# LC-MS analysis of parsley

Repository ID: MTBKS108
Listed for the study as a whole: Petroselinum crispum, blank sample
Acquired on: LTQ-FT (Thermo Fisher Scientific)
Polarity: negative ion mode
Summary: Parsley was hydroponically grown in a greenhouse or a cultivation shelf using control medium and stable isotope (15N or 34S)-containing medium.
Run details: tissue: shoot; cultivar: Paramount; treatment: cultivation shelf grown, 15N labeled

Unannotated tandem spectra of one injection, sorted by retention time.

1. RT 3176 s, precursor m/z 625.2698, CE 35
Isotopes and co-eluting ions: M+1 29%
```text
* 449.402,4
* 481.373,100
* 523.317,56
* 563.430,11
```

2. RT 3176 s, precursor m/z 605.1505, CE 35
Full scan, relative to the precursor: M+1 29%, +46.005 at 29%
```text
* 269.079,100
* 270.083,22
* 311.162,6
* 443.262,5
* 473.228,30
* 474.275,9
* 545.186,22
* 546.211,11
* 563.246,51
* 564.342,22
```

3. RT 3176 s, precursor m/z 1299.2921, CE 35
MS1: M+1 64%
```text
* 1001.290,100
* 1177.077,28
* 1178.391,23
* 1181.363,28
* 1254.113,7
* 1261.675,22
* 1266.217,20
* 1280.082,13
```

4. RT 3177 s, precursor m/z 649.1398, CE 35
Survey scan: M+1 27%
```text
* 313.232,12
* 473.425,92
* 499.323,8
* 504.577,6
* 561.025,5
* 565.465,5
* 573.377,13
* 587.013,9
* 589.489,6
* 605.219,100
* 616.410,5
* 617.327,48
* 630.568,7
* 631.309,26
```

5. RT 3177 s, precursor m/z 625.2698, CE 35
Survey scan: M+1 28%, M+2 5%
```text
* 481.300,100
* 523.310,57
* 563.367,10
```

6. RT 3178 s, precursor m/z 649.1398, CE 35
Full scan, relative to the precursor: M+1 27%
```text
* 474.580,16
* 475.475,100
* 589.476,8
* 606.602,7
* 607.440,24
* 615.386,4
* 618.156,7
* 632.782,5
* 633.399,43
```

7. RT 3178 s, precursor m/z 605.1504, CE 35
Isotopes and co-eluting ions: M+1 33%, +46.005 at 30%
```text
* 269.084,100
* 270.142,16
* 311.067,5
* 443.186,6
* 473.213,29
* 474.301,9
* 545.248,21
* 546.333,11
* 563.229,44
* 564.314,18
```

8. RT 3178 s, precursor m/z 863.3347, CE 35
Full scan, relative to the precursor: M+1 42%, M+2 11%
```text
* 269.137,16
* 545.196,98
* 563.304,37
* 593.443,5
* 819.356,4
* 845.352,100
```

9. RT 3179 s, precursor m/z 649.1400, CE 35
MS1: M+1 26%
```text
* 455.555,8
* 473.367,100
* 474.440,46
* 505.360,8
* 573.305,26
* 574.429,7
* 588.081,7
* 589.467,7
* 605.574,8
* 606.331,37
* 617.271,44
* 618.495,31
* 631.305,33
* 632.359,47
```

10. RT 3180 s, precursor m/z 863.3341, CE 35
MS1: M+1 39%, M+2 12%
```text
* 269.171,20
* 545.241,100
* 563.207,37
* 593.326,6
* 845.424,94
```

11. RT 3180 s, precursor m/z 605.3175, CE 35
```text
* 269.040,100
* 443.215,6
* 473.210,30
* 545.192,38
* 563.221,62
```

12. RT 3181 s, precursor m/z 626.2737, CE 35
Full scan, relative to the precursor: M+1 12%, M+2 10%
```text
* 481.313,100
* 482.404,34
* 523.280,56
* 524.401,23
* 563.390,13
* 564.440,6
```

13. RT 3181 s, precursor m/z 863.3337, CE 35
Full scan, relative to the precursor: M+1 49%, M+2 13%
```text
* 269.100,22
* 545.227,100
* 563.285,38
* 593.337,8
* 845.350,93
```

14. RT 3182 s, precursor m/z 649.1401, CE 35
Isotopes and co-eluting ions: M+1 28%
```text
* 473.387,100
* 474.510,45
* 506.462,11
* 561.286,9
* 573.329,52
* 574.384,47
* 589.662,15
* 590.387,10
* 606.136,45
* 607.235,8
* 617.345,79
* 618.439,57
* 631.384,30
* 632.419,32
```

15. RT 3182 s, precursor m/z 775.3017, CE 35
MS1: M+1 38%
```text
* 731.352,100
```

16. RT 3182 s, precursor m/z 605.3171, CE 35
```text
* 269.047,100
* 270.161,4
* 311.131,4
* 443.140,7
* 473.235,33
* 545.251,31
* 563.247,62
```

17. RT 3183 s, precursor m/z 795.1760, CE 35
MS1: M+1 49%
```text
* 529.348,7
* 587.478,7
* 618.683,11
* 619.714,7
* 633.546,6
* 651.483,16
* 727.218,6
* 748.776,5
* 750.440,21
* 751.239,100
* 759.507,6
* 763.296,9
* 776.296,11
* 777.378,32
```

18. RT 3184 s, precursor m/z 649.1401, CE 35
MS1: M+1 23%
```text
* 356.980,6
* 473.380,50
* 474.427,9
* 492.054,6
* 573.359,38
* 574.355,26
* 587.473,5
* 590.449,6
* 605.749,13
* 606.424,25
* 617.275,100
* 618.333,60
* 631.670,27
* 632.460,11
```

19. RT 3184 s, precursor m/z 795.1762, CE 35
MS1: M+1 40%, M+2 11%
```text
* 542.242,4
* 561.365,5
* 617.418,4
* 618.455,8
* 619.289,11
* 651.349,7
* 693.341,5
* 713.707,6
* 749.371,5
* 751.163,100
* 764.212,5
* 772.792,4
* 776.380,9
* 777.393,17
```

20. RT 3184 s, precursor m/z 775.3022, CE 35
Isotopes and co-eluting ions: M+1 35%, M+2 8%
```text
* 730.868,10
* 731.471,100
```

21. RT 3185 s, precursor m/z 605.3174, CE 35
```text
* 269.064,100
* 270.167,7
* 443.183,6
* 473.277,34
* 545.312,28
* 563.232,61
```

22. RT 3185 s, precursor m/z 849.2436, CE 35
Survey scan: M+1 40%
```text
* 653.322,4
* 804.471,25
* 805.332,100
* 831.368,4
```

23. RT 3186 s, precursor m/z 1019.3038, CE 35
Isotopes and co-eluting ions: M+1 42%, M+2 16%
```text
* 501.389,32
* 569.435,26
* 605.377,15
* 625.290,13
* 733.322,39
* 792.194,18
* 799.533,24
* 895.169,15
* 929.210,14
* 961.681,25
* 972.426,20
* 975.307,100
* 978.114,18
* 1001.245,49
```

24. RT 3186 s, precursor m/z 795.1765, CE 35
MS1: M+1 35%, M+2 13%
```text
* 618.870,9
* 633.340,11
* 650.226,7
* 651.538,17
* 673.492,9
* 700.244,9
* 733.320,12
* 748.765,10
* 749.609,8
* 750.432,23
* 751.335,100
* 772.304,8
* 776.258,17
* 777.370,22
```

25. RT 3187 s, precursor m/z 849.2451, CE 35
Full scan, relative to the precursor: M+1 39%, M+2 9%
```text
* 653.291,4
* 804.423,10
* 805.405,100
```

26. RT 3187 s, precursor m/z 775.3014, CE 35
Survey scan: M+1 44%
```text
* 731.375,100
```

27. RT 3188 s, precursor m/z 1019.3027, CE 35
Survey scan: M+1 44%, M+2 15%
```text
* 487.314,7
* 583.503,6
* 676.021,27
* 685.172,4
* 687.565,8
* 843.121,19
* 855.920,11
* 881.470,6
* 917.479,7
* 940.686,8
* 975.598,100
* 987.351,9
* 989.340,18
* 1001.641,61
```

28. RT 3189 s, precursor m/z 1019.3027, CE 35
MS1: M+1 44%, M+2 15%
```text
* 391.358,17
* 443.318,13
* 711.211,12
* 801.668,14
* 856.269,18
* 871.598,26
* 906.422,13
* 934.585,24
* 944.703,15
* 955.733,28
* 972.636,13
* 975.312,100
* 976.547,76
* 1001.553,32
```

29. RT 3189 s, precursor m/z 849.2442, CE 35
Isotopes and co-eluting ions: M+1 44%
```text
* 804.420,19
* 805.348,100
```

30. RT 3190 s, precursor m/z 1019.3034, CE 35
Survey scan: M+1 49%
```text
* 486.966,19
* 526.267,19
* 614.315,11
* 651.373,16
* 701.466,12
* 811.472,8
* 843.487,23
* 889.682,7
* 917.037,6
* 975.129,100
* 976.025,15
* 983.435,9
* 985.040,9
* 1001.574,52
```

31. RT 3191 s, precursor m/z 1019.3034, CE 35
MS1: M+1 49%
```text
* 455.438,9
* 565.385,8
* 600.501,8
* 711.510,8
* 839.410,25
* 858.485,14
* 866.123,10
* 873.232,17
* 883.461,14
* 965.450,11
* 975.367,38
* 976.383,100
* 987.538,10
* 1002.525,21
```

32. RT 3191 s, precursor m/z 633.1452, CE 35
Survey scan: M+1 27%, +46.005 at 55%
```text
* 221.164,52
* 222.060,40
* 409.314,36
* 410.296,31
* 469.301,45
* 470.228,100
* 471.274,19
* 487.281,39
* 488.245,38
* 530.310,29
* 570.271,44
* 571.378,36
* 589.434,33
* 615.315,34
```

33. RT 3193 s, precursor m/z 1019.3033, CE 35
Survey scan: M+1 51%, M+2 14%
```text
* 564.159,13
* 709.557,15
* 842.580,11
* 843.551,31
* 847.007,18
* 874.350,16
* 931.497,20
* 973.358,13
* 975.321,100
* 976.284,65
* 989.467,14
* 1001.401,44
* 1002.364,25
* 1006.508,13
```

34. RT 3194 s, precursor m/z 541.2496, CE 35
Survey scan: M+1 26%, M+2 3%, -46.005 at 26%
```text
* 203.080,50
* 269.322,13
* 337.152,19
* 366.359,12
* 469.282,14
* 473.062,16
* 481.497,17
* 497.275,43
* 498.216,30
* 499.385,35
* 509.186,100
* 511.462,12
* 512.221,12
* 523.404,32
```

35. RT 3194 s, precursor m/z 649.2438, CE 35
```text
* 473.489,5
* 573.347,56
* 605.288,36
* 616.674,23
* 617.324,100
```

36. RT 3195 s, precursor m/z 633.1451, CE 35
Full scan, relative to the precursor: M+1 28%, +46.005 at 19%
```text
* 221.109,45
* 222.108,44
* 409.160,32
* 410.239,41
* 468.345,21
* 469.295,67
* 470.267,100
* 471.325,45
* 487.270,19
* 488.232,55
* 530.253,30
* 570.285,61
* 571.152,32
* 615.164,25
```

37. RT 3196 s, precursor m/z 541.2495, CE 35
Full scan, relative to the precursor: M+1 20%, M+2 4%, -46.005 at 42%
```text
* 205.049,13
* 230.931,9
* 303.144,19
* 317.193,10
* 331.071,16
* 374.337,15
* 465.233,10
* 481.264,31
* 483.158,12
* 495.320,13
* 497.318,76
* 509.305,100
* 513.278,15
* 523.448,35
```

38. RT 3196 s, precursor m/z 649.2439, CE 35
```text
* 473.417,6
* 573.383,45
* 605.236,17
* 617.228,100
```

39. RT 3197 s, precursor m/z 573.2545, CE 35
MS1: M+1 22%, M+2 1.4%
```text
* 174.953,18
* 190.901,10
* 299.252,9
* 389.465,9
* 417.355,8
* 419.308,15
* 455.445,30
* 467.301,8
* 513.385,65
* 529.222,64
* 537.194,16
* 541.495,13
* 545.397,9
* 555.243,100
```

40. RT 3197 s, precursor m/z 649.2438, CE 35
```text
* 473.458,5
* 573.324,44
* 605.286,26
* 617.199,100
```

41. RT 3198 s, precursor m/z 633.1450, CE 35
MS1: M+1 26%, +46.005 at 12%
```text
* 470.301,27
* 471.212,56
* 472.323,42
* 490.141,37
* 546.234,28
* 547.705,18
* 572.219,25
* 573.330,22
* 574.594,30
* 587.565,18
* 589.365,29
* 590.141,39
* 615.401,30
* 616.394,100
```

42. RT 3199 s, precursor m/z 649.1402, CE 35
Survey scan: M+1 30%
```text
* 473.553,5
* 572.596,8
* 573.438,37
* 605.254,16
* 617.203,100
```

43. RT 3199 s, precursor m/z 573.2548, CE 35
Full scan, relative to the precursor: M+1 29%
```text
* 173.144,8
* 175.049,6
* 191.152,8
* 213.245,6
* 235.159,14
* 440.965,10
* 455.376,19
* 492.901,4
* 513.357,47
* 527.263,6
* 529.207,100
* 552.975,5
* 555.237,86
```

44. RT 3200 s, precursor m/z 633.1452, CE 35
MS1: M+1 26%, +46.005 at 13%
```text
* 470.311,69
* 471.272,71
* 472.186,85
* 486.987,29
* 501.469,53
* 545.182,28
* 546.149,77
* 558.503,33
* 571.754,24
* 574.078,36
* 587.215,37
* 590.384,47
* 615.244,47
* 616.328,100
```

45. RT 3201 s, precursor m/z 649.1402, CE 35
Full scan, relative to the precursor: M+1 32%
```text
* 473.384,10
* 572.250,6
* 573.327,54
* 605.195,21
* 616.488,20
* 617.301,100
```

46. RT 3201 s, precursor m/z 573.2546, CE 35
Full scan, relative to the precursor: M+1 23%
```text
* 173.109,10
* 175.083,11
* 193.036,4
* 419.467,6
* 455.467,20
* 513.197,23
* 529.155,100
* 537.468,6
* 555.324,64
```

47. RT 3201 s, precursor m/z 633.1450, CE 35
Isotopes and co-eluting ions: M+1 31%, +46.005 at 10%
```text
* 470.053,29
* 471.267,100
* 472.173,41
* 490.163,44
* 545.322,61
* 546.326,59
* 548.627,37
* 558.314,26
* 571.257,38
* 572.159,63
* 589.321,37
* 590.356,56
* 615.232,83
* 616.324,88
```

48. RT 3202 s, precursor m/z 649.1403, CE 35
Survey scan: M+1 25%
```text
* 473.402,14
* 572.501,7
* 573.330,42
* 605.217,14
* 616.479,21
* 617.295,100
* 631.228,4
```

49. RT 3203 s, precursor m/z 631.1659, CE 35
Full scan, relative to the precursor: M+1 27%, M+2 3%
```text
* 220.973,5
* 325.114,15
* 365.168,5
* 405.217,5
* 409.235,4
* 467.292,10
* 469.163,100
* 487.170,28
* 529.247,16
* 569.310,34
* 587.399,5
```

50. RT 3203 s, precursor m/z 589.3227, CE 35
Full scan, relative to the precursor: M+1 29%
```text
* 253.067,100
* 295.131,17
* 547.222,13
```

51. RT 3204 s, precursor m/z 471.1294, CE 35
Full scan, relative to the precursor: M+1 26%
```text
* 163.050,48
* 307.133,100
* 325.207,19
* 423.491,12
* 424.326,81
* 425.415,7
* 427.290,69
```

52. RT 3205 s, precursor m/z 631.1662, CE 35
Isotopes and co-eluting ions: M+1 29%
```text
* 325.210,10
* 405.211,6
* 467.251,11
* 469.164,100
* 487.152,27
* 529.207,17
* 569.203,29
* 587.337,8
```

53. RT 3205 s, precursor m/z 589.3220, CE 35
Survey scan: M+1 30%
```text
* 253.085,100
* 295.143,19
* 456.955,5
* 547.278,12
```

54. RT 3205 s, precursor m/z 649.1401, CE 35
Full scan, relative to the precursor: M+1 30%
```text
* 473.415,33
* 474.369,7
* 573.344,47
* 574.421,31
* 606.360,4
* 617.238,100
* 618.369,61
* 631.516,8
* 632.484,8
```

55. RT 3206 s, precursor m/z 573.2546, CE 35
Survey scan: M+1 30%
```text
* 488.232,4
* 513.359,7
* 530.179,100
* 555.367,7
* 556.255,4
```

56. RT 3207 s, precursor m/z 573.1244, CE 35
```text
* 487.276,4
* 529.265,100
```

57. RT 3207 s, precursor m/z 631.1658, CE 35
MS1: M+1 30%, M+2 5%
```text
* 325.174,9
* 365.242,4
* 405.198,5
* 467.273,10
* 469.223,100
* 487.246,31
* 529.284,12
* 569.212,24
* 587.253,5
```

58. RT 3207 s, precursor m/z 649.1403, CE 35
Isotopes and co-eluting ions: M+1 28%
```text
* 473.392,41
* 474.469,14
* 491.348,6
* 573.285,28
* 574.421,33
* 605.564,9
* 606.446,4
* 617.240,100
* 618.320,77
* 631.445,10
* 632.380,5
```

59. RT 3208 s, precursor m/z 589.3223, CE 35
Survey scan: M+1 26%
```text
* 253.121,100
* 295.057,30
* 457.191,5
* 545.331,5
* 547.294,12
* 571.233,5
```

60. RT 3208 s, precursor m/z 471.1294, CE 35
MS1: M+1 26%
```text
* 145.048,6
* 162.961,59
* 307.113,100
* 325.132,16
* 423.270,6
* 424.302,63
* 425.313,9
* 427.216,67
```

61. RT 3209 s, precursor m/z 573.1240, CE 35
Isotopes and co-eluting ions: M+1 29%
```text
* 529.176,100
```

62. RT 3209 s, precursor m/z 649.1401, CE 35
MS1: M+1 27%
```text
* 473.417,54
* 474.343,13
* 573.376,33
* 574.461,30
* 587.554,4
* 605.106,4
* 606.205,18
* 617.259,100
* 618.319,61
* 631.337,13
* 632.177,8
```

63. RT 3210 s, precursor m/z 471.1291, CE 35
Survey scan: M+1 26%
```text
* 163.031,48
* 307.139,100
* 325.087,15
* 423.503,5
* 424.319,32
* 425.335,6
* 427.193,62
```

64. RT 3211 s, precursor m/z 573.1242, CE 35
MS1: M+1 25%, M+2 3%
```text
* 487.173,4
* 529.169,100
```

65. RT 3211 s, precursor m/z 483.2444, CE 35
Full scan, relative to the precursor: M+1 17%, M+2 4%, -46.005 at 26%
```text
* 437.293,100
```

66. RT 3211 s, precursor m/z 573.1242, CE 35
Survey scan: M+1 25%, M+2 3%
```text
* 529.290,18
* 530.342,100
```

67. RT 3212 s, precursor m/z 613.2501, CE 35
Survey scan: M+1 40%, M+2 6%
```text
* 193.052,75
* 235.091,28
* 275.208,100
* 337.199,66
* 355.224,14
* 357.269,11
* 369.221,29
* 433.338,8
* 507.401,39
* 527.366,16
* 557.258,75
* 565.451,42
* 569.389,51
* 595.222,10
```

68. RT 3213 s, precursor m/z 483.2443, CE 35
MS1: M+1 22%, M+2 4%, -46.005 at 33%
```text
* 437.328,100
```

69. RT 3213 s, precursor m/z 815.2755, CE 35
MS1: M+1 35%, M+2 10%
```text
* 283.121,4
* 343.206,13
* 489.353,5
* 507.248,100
* 549.252,46
* 573.228,5
* 587.267,5
* 591.281,15
* 633.207,9
* 651.354,9
* 797.058,5
```

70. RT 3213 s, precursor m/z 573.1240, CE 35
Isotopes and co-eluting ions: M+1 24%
```text
* 529.217,27
* 530.290,100
```

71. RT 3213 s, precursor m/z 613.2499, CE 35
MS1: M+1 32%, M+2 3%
```text
* 193.031,51
* 235.167,9
* 275.246,100
* 337.159,62
* 355.190,28
* 357.250,8
* 369.275,10
* 507.366,18
* 527.556,12
* 551.450,9
* 557.347,42
* 565.354,45
* 569.363,29
* 595.193,8
```

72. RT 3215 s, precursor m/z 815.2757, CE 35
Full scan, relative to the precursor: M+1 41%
```text
* 343.268,12
* 507.245,100
* 549.337,49
* 573.239,6
* 587.241,5
* 591.291,15
* 615.274,7
* 633.413,5
* 651.332,7
```

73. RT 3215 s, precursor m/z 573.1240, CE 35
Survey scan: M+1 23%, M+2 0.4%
```text
* 488.333,5
* 529.176,12
* 530.277,100
```

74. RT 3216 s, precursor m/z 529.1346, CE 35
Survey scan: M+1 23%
```text
* 365.127,100
* 485.302,27
```

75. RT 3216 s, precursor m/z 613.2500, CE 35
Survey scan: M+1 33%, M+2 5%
```text
* 193.026,33
* 235.164,19
* 275.252,100
* 337.197,44
* 355.196,21
* 357.220,18
* 369.287,34
* 507.407,27
* 527.155,19
* 557.283,44
* 565.358,61
* 569.425,59
* 594.447,13
* 595.396,15
```

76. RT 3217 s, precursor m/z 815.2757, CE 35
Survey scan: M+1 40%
```text
* 283.119,4
* 343.124,16
* 489.260,7
* 507.287,100
* 549.244,53
* 573.235,5
* 591.403,14
* 615.169,5
* 633.229,6
* 651.294,7
* 771.137,6
```

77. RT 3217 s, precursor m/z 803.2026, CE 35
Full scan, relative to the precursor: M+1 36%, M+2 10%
```text
* 759.235,100
```

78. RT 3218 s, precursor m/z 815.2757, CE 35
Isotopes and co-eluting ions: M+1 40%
```text
* 343.201,14
* 489.316,5
* 507.247,100
* 508.306,21
* 549.244,55
* 550.261,11
* 573.342,4
* 591.204,14
* 592.285,5
* 633.263,5
* 651.217,9
```

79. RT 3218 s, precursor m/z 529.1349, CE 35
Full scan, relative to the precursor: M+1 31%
```text
* 365.141,100
* 485.209,27
```

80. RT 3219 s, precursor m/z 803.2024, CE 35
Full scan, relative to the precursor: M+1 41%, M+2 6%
```text
* 759.247,100
```

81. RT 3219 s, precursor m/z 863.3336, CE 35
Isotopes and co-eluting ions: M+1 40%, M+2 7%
```text
* 269.137,42
* 317.227,5
* 545.193,100
* 563.269,58
* 593.423,16
* 803.328,35
* 845.461,60
```

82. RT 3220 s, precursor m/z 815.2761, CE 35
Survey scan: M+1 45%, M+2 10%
```text
* 343.232,13
* 489.346,4
* 507.215,100
* 508.286,20
* 549.232,52
* 550.308,10
* 573.355,5
* 591.257,13
* 633.335,5
* 651.229,7
```

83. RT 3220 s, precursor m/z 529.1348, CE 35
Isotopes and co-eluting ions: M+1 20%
```text
* 365.141,100
* 485.284,30
```

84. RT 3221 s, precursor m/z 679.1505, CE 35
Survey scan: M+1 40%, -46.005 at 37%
```text
* 502.605,5
* 561.384,4
* 563.312,5
* 584.914,6
* 601.827,8
* 603.408,42
* 606.212,5
* 634.378,7
* 635.280,67
* 646.258,9
* 647.375,100
* 649.699,4
* 660.193,7
* 661.350,71
```

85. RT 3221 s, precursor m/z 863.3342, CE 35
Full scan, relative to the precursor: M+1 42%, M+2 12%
```text
* 269.060,44
* 317.224,5
* 545.207,100
* 563.249,52
* 593.319,16
* 803.406,43
* 845.442,54
```

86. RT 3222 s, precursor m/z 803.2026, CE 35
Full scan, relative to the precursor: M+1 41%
```text
* 759.328,100
```

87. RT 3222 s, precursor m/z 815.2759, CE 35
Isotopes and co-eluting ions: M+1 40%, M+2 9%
```text
* 343.197,15
* 489.316,4
* 507.237,100
* 508.325,27
* 549.243,51
* 550.240,15
* 573.179,6
* 591.255,12
* 633.320,6
* 651.166,7
```

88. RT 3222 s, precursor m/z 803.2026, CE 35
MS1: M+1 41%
```text
* 760.210,52
* 761.272,100
```

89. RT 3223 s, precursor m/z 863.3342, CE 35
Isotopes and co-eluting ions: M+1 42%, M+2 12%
```text
* 269.069,50
* 270.155,6
* 317.255,5
* 545.218,100
* 546.226,25
* 563.221,56
* 564.235,13
* 593.401,20
* 803.384,39
* 804.386,15
* 845.375,48
* 846.451,21
```

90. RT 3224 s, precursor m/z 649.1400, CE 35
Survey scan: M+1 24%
```text
* 313.175,14
* 317.194,11
* 473.440,9
* 481.162,17
* 499.220,42
* 573.426,30
* 587.336,23
* 589.400,16
* 604.199,13
* 605.386,100
* 607.397,11
* 613.443,11
* 617.297,65
* 631.292,62
```

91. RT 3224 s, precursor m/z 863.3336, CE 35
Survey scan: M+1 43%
```text
* 269.067,43
* 317.353,6
* 545.208,100
* 563.210,52
* 593.446,20
* 803.416,34
* 844.828,5
* 845.442,41
```
